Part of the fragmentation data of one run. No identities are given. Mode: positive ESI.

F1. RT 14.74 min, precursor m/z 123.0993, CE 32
59.9303 11
60.9384 19
76.9330 12
77.9410 8
78.9491 3
81.0698 9
90.9035 29
90.9485 19
93.9358 18
94.9434 13
95.0486 5
95.0854 3
99.0033 3
106.9438 100
107.9437 3
108.9594 63
109.9672 5
110.9390 4
113.0184 5
118.9408 3
118.9573 4
120.9587 4

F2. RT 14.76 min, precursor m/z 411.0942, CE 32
80.9480 1
411.0937 100

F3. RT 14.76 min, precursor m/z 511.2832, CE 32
80.9479 4
142.9388 100
142.9645 3

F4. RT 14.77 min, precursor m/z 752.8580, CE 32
80.9484 72
266.2195 46
439.9098 100
598.8933 66

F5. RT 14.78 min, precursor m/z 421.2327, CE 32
72.9731 2
80.9477 4
146.9822 16
203.0465 4
221.0536 3
275.3134 2
321.1422 22
421.2278 100

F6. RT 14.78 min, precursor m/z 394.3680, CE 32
55.0548 5
67.0544 14
69.0700 9
80.9481 12
81.0701 22
83.0854 5
95.0854 26
97.1014 6
109.1014 10
118.9295 4
121.1010 5
123.1180 5
136.0810 5
223.9998 4
335.2946 71
394.3646 100

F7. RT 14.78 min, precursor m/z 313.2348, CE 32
57.0705 2
60.0814 2
71.0862 2
73.0468 1
80.9481 2
81.0704 1
91.0544 28
149.0239 15
202.8739 2
220.8848 2
265.0208 3
266.9995 2
277.0988 2
281.0516 11
283.0297 8
285.1675 1
296.9550 3
297.0471 3
298.9832 1
299.0615 49
300.0645 3
313.2354 100

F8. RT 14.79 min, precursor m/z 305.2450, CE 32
51.9404 12
67.9349 20
84.9375 8
84.9593 6
102.9484 5
201.8663 26
202.8736 54
203.8805 18
216.8878 13
217.8588 5
218.8685 77
219.8745 28
220.8837 94
221.8844 10
230.8691 8
232.8846 5
234.8996 17
242.9050 11
258.8432 5
276.8530 14
290.9633 26
305.2430 100

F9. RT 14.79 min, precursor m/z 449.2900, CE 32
80.9478 19
147.1154 15
149.0233 17
173.1310 13
255.2135 87
349.6978 12
413.2686 20
449.2948 100

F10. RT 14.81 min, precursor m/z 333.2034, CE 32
80.9482 32
153.1160 16
200.8534 18
202.8733 35
218.8663 100
220.8824 57
271.2874 17
301.1416 58
302.8107 24
319.2134 20
331.1360 18

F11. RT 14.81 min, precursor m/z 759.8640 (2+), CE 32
291.8065 6
307.8011 6
397.9023 7
405.8709 12
423.8922 5
435.9174 11
437.9217 8
439.9155 38
440.9185 8
453.9286 12
538.8710 6
584.9042 11
596.8989 18
597.8948 10
598.8911 100
599.8940 33
600.8948 8
612.8839 7
757.8661 26
759.8702 5
918.8333 5
920.8447 10

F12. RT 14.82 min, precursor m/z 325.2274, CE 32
67.9354 3
80.9479 7
83.9294 2
84.9380 4
176.1071 62
201.8657 3
202.8730 18
203.8779 4
218.8668 12
219.8732 3
220.8833 18
221.8821 3
230.8754 2
242.9063 3
260.9352 3
278.9435 7
290.9619 11
293.2181 3
296.9540 18
308.9747 10
314.9662 7
325.2289 100

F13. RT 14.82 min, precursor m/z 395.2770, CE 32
80.9479 80
81.0699 75
95.0856 60
109.1011 48
111.0550 44
157.0612 66
302.8006 43
335.2932 100
336.2993 87
367.1495 53

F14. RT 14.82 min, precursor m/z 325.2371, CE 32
67.9353 8
69.0710 4
80.9481 13
84.9382 5
102.9481 5
175.1102 4
176.1072 100
184.8658 5
202.8730 30
203.8794 7
217.8617 4
218.8668 19
219.8756 8
220.8854 33
221.8873 7
278.9445 12
290.9649 12
293.2111 10
296.9544 33
308.9764 18
311.1958 4
314.9680 17

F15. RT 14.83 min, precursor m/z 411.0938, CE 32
80.9480 2
82.9448 1
194.1898 1
379.2416 3
411.0937 100

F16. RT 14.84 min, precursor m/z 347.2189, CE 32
54.0239 3
59.9900 3
84.9599 4
88.0218 26
116.0529 100
202.8732 4
233.0680 8
251.0754 4
298.9537 4
315.1869 6
347.2227 56

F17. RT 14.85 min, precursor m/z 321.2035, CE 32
80.9480 8
188.8764 7
189.0451 5
204.8736 9
206.8912 7
222.8842 10
233.0676 7
257.1069 6
277.0959 6
289.1754 14
306.9407 11
321.2062 100

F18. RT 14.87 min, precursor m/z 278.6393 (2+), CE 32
57.0701 18
67.0545 15
81.0699 21
84.9595 10
95.0860 32
104.1071 14
109.1008 19
121.1019 12
148.5323 13
149.0236 100
157.5380 10
184.0726 16
208.8827 10
217.0003 15
235.0116 14
236.1734 12
240.0990 28
247.0111 14
265.0225 11
278.6392 33
314.0284 12
317.1785 41

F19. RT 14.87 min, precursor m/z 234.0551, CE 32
55.9344 24
71.9294 11
72.9371 22
80.9471 15
84.9601 22
89.9392 13
90.9478 34
96.9404 9
116.9642 14
128.9622 14
132.9584 12
140.8971 11
142.9790 19
145.0494 100
147.9802 14
158.9720 13
165.9927 11
173.0484 12
174.0517 36
202.0476 72
220.0293 17

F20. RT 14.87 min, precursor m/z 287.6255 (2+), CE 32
57.0702 20
70.0652 14
71.0857 17
72.0672 8
72.0765 5
84.9594 6
85.1012 8
88.0758 43
102.0908 7
106.0865 100
184.0714 8
196.9562 8
202.8750 6
241.9915 15
270.2805 25

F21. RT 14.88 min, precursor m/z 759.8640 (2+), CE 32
291.8066 7
303.8031 5
307.7990 6
377.8820 5
397.9036 8
405.8751 11
423.8834 5
435.9201 9
439.9157 36
440.9224 8
453.9294 13
584.9023 9
596.8952 8
597.9091 5
598.8910 100
599.8933 34
600.8926 10
612.8922 7
757.8652 23
759.8701 6
920.8383 11
921.8367 5

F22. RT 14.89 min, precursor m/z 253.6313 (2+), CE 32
57.0700 8
71.0855 5
86.0968 5
104.1070 16
111.5154 4
112.9912 17
120.5190 13
129.5248 31
138.5304 4
141.0554 5
148.5323 100
149.0344 6
157.5377 73
158.0395 4
164.5453 11
184.0734 28
197.1177 13
240.1010 5
244.6262 18
253.6314 33
285.1716 8
296.0557 7

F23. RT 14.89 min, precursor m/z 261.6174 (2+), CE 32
57.0703 56
71.0856 37
81.0702 24
84.9597 27
85.1012 21
95.0856 34
104.1073 43
109.1018 31
121.1017 38
135.0134 38
135.1177 30
140.5433 40
147.1178 21
149.5483 82
153.0227 27
220.8836 25
243.2137 27
247.0526 19
255.0105 20
256.0024 100
312.0297 31
330.0457 40

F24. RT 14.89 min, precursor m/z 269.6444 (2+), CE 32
56.9649 4
57.0703 5
86.0964 4
104.1070 16
112.9911 12
120.5189 9
129.5245 21
131.0013 4
148.5322 87
149.0342 6
157.5376 59
164.5456 9
184.0735 23
210.9303 6
240.0992 6
244.6260 21
245.1272 5
253.6312 100
254.1333 21
262.6363 10
285.1739 7
296.0553 5

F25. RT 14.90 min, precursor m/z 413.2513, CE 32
80.9473 12
91.0539 33
171.0038 22
189.0161 27
245.0624 12
301.1403 100

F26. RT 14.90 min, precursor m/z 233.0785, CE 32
56.9653 6
57.0702 4
84.9598 22
99.0808 10
100.9911 10
136.9224 5
154.9333 5
155.0380 27
171.0054 4
172.9433 5
173.0147 3
173.0488 83
183.0336 7
186.9569 4
187.0007 4
189.0148 8
191.0589 15
201.0449 100
205.0094 12
219.0184 20
219.0604 6
233.0754 13

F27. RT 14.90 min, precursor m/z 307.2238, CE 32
69.0697 31
80.9485 43
81.0699 47
95.0863 47
137.1346 26
184.0707 26
202.8732 83
203.8725 37
204.8745 60
206.8856 34
218.8737 30
219.8754 37
220.8813 100
221.8806 42
222.8831 72
242.9031 36
278.8554 48
289.2123 39

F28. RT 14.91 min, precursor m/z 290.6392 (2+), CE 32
86.0966 23
104.1074 31
112.9908 9
121.1011 7
124.9999 16
129.5243 21
148.5322 40
157.5379 28
164.5450 7
181.0257 11
184.0733 44
202.8732 8
218.8663 22
220.8842 12
240.0999 67
253.6208 16
281.6351 29
282.1371 11
290.6390 100
341.1788 94
342.1822 14
477.1708 12

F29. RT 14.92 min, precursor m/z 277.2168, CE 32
57.0703 4
67.0544 12
79.0543 11
81.0701 13
91.0545 4
93.0700 20
95.0857 13
107.0857 13
109.1009 5
121.1013 47
133.1013 5
135.1169 31
147.1168 4
149.1327 9
159.1176 4
195.1373 4
208.8833 5
235.1697 13
241.1941 4
256.0027 8
259.2061 7
277.2198 100

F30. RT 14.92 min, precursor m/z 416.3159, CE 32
76.0397 43
81.0706 14
85.0651 9
91.0556 9
95.0852 14
107.0862 12
109.1013 12
121.1022 16
135.1174 17
149.1346 14
158.0789 9
163.1485 10
323.2733 40
341.2837 43
416.3191 100

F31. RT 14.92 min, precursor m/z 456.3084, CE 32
90.0154 4
134.0722 5
190.8729 5
202.8752 6
203.8823 20
217.8590 8
219.8777 7
220.8823 8
261.9221 5
275.8999 7
308.9318 6
393.8593 7
411.8625 18
441.9095 6
453.0724 6
456.3097 100

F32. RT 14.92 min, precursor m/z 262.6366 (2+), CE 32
72.9369 42
81.0702 32
84.9597 80
89.9400 25
95.0855 38
107.0869 30
121.1017 27
173.0818 53
174.9022 55
190.8739 30
191.8829 30
192.9099 30
203.1446 39
206.8673 32
208.8834 75
216.9247 52
230.9376 34
233.1146 32
234.9468 30
248.9052 86
249.0320 32
281.1425 100

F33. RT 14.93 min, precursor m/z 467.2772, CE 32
70.1032 4
80.9488 5
104.1075 23
184.0728 26
307.1980 6
351.1838 23
369.1980 8
467.2741 100

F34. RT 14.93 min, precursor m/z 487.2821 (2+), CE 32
69.0110 55
80.9478 100
96.3329 48
126.0757 52
794.8807 57

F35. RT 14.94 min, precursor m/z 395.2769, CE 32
80.9477 1
395.2773 100

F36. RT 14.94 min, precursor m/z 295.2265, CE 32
67.0542 12
81.0701 17
83.0858 13
93.0702 15
95.0857 15
107.0860 11
121.1013 43
133.1012 13
135.1168 34
147.1174 14
149.1322 9
151.1125 14
161.1331 9
165.1266 10
208.8822 10
236.8777 11
241.1953 10
259.2058 14
263.1326 26
266.8228 9
277.2161 100
281.1423 20

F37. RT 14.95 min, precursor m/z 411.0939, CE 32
80.9476 4
252.9905 2
379.2098 2
407.1716 4
409.1795 7
411.0912 100

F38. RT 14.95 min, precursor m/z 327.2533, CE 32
58.9105 3
69.0698 3
80.9481 12
81.0698 6
82.9451 5
95.0855 4
98.9842 100
119.0857 4
121.1019 7
135.1173 4
151.8550 3
174.9915 24
175.1486 3
231.2119 4
249.2188 5
250.9977 6
277.2176 18
295.1939 3
313.2036 7
327.2508 75

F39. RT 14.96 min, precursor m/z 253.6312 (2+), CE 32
57.0703 19
69.0701 12
81.0701 16
83.0859 10
84.9599 15
95.0855 29
98.9843 33
99.0808 12
109.1017 20
123.1177 14
141.0551 35
163.0070 12
175.0066 28
179.1060 11
194.9621 9
197.1172 100
198.1239 11
207.2122 13
217.1956 11
221.0135 11
235.2066 20
239.9424 11

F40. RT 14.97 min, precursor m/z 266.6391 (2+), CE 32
81.0700 8
86.0964 25
95.0856 8
104.1068 22
106.9640 14
112.9907 14
120.5189 21
125.0001 21
129.5247 52
138.5305 9
148.5322 90
157.5377 70
164.5456 12
181.0264 13
184.0733 56
240.0997 100
257.6349 22
266.6386 92
293.1787 78
294.1832 11
311.1890 77
312.1926 13

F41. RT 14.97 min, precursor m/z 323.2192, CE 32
72.9372 5
80.9474 2
84.9372 3
102.9474 1
190.8725 5
191.8802 3
206.8672 4
208.8831 16
209.8843 2
218.8669 7
220.8822 3
224.8786 2
226.8931 1
234.8589 1
248.8774 1
252.8725 2
276.9446 1
277.0940 1
290.9207 2
308.9338 11
309.9359 2
323.2182 100

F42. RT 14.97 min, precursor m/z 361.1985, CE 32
73.8793 1
80.9477 1
84.9596 1
91.0539 1
183.2328 1
216.2443 1
329.1996 1
361.1962 100

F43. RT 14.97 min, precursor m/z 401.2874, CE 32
383.3225 1
387.1590 1
401.2880 100

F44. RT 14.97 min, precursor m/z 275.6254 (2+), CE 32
69.0700 11
81.0698 9
84.9593 11
86.0963 20
93.0693 9
95.0853 10
104.1062 18
119.0850 9
121.1005 10
124.9993 18
135.1162 13
181.0232 13
184.0737 23
185.0104 11
189.0039 16
203.0219 10
205.5452 9
220.8801 17
240.1003 100
241.1006 13
256.0184 14
314.0266 15

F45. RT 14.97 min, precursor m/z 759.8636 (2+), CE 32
291.8033 7
303.8035 5
307.8013 6
397.9058 6
405.8737 11
435.9211 10
437.9222 7
439.9155 30
440.9142 6
453.9303 10
538.8696 5
556.8796 5
584.9050 8
596.8972 16
597.9062 8
598.8917 100
599.8919 30
600.8927 7
612.8951 7
757.8675 21
759.8652 5
920.8353 10

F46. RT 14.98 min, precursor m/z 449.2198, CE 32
80.9477 82
87.9108 47
88.9610 46
91.0536 37
121.9960 40
122.0371 41
196.1809 48
203.0201 71
211.8684 44
283.0980 42
403.6755 45
411.1781 51
413.1993 68
429.1945 60
431.2087 100

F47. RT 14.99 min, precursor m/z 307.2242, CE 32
67.9355 4
80.9478 6
81.0698 4
95.0854 5
135.1167 3
202.8710 7
203.8766 4
204.8728 4
218.8697 9
220.8810 13
222.8833 7
242.9051 4
260.8421 6
278.8510 8
289.2155 8
307.2200 100

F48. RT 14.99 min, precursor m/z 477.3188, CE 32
53.0321 2
53.0379 2
80.9480 2
107.0489 2
477.3193 100

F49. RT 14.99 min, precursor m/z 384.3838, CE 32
57.0701 3
69.0453 1
71.0860 3
72.0808 5
80.9478 5
83.0857 1
100.1121 49
106.9900 1
118.1233 9
311.2946 50
352.1793 2
370.2039 1
384.3882 100

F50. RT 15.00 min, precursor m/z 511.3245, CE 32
80.9474 4
142.9388 100
142.9646 5
199.0228 6
217.0320 24
335.2920 39
511.3187 23

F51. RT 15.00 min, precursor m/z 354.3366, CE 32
55.0548 19
57.0705 42
69.0701 75
71.0857 44
80.9481 26
81.0697 37
83.0858 77
85.1020 28
95.0858 60
97.1016 100
109.1019 25
111.1170 68
119.0874 17
121.1012 27
123.1163 24
125.1334 23
135.1172 28
155.1461 17
179.1436 19
257.3064 17
285.0100 42
319.2991 34

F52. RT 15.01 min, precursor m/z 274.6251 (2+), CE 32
80.9473 20
84.9588 40
182.9417 74
183.9120 70
201.9222 23
202.8715 30
203.8735 37
204.8741 23
211.9382 19
214.9685 29
215.1789 21
218.8657 31
219.8667 49
220.8826 68
221.8843 62
222.8825 27
227.9757 100
240.0989 29
245.9822 28
256.0039 20
265.6169 42
312.0279 20

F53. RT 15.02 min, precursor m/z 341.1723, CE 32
309.2088 2
341.1719 100

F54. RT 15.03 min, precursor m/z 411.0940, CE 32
77.8952 2
80.9478 3
91.0544 5
181.1618 2
411.0927 100

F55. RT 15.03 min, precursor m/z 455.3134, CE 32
80.9476 2
111.1167 1
203.8799 2
218.8713 1
259.9784 1
307.8120 1
393.8519 1
411.8688 2
437.3222 1
455.3144 100

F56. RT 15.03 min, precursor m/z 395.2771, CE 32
395.2772 100

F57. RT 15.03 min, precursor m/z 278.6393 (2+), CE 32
56.9651 5
81.0701 6
86.0963 10
95.0854 6
104.1071 26
112.9910 14
120.5191 8
125.0001 5
129.5246 23
148.5323 61
149.0229 15
157.5376 39
164.5449 7
184.0736 33
240.0990 27
241.6210 9
269.6342 21
270.1360 7
278.6392 100
317.1790 35
318.1817 6
453.1736 9

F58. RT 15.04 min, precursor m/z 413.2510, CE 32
91.0542 1
189.0149 1
301.1416 2
411.1816 1
413.2530 100

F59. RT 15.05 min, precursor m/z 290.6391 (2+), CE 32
56.9651 5
86.0965 15
104.1072 36
112.9912 13
120.5193 7
124.9999 6
129.5246 21
148.5323 47
157.5376 33
162.9467 5
164.5465 5
180.9571 6
184.0736 37
210.9670 5
240.0992 24
253.6207 19
281.6343 25
282.1360 7
290.6390 100
341.1791 39
342.1818 7
477.1732 12

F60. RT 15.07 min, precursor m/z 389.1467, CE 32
59.9400 35
69.0702 96
91.0548 39
111.1174 96
375.1698 100

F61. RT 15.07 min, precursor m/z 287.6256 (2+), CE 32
57.0703 20
70.0651 13
71.0857 19
72.0670 8
72.0762 7
85.1011 8
86.0960 9
88.0759 49
102.0912 7
104.1074 21
106.0865 100
125.0001 6
184.0733 39
191.1066 10
196.9560 9
202.8724 10
205.1227 8
218.8688 7
240.1001 15
241.9922 9
270.2803 21
278.1206 10

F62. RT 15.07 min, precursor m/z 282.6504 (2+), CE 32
67.0545 19
69.0699 19
79.0543 21
81.0697 23
83.0855 16
93.0700 21
95.0859 32
104.1074 91
109.1011 24
135.1170 16
140.5439 48
149.5488 99
156.5573 15
184.0743 15
240.0990 26
245.6302 39
250.1787 100
266.6401 15
269.1421 16
280.0792 55
282.6506 76
325.2011 22

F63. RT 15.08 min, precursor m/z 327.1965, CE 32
80.9480 12
89.0596 4
98.9841 100
109.0262 41
159.0096 15
174.9927 26
250.9972 4

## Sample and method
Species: Homo sapiens
MS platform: Thermo Q Exactive HF-X Orbitrap
Run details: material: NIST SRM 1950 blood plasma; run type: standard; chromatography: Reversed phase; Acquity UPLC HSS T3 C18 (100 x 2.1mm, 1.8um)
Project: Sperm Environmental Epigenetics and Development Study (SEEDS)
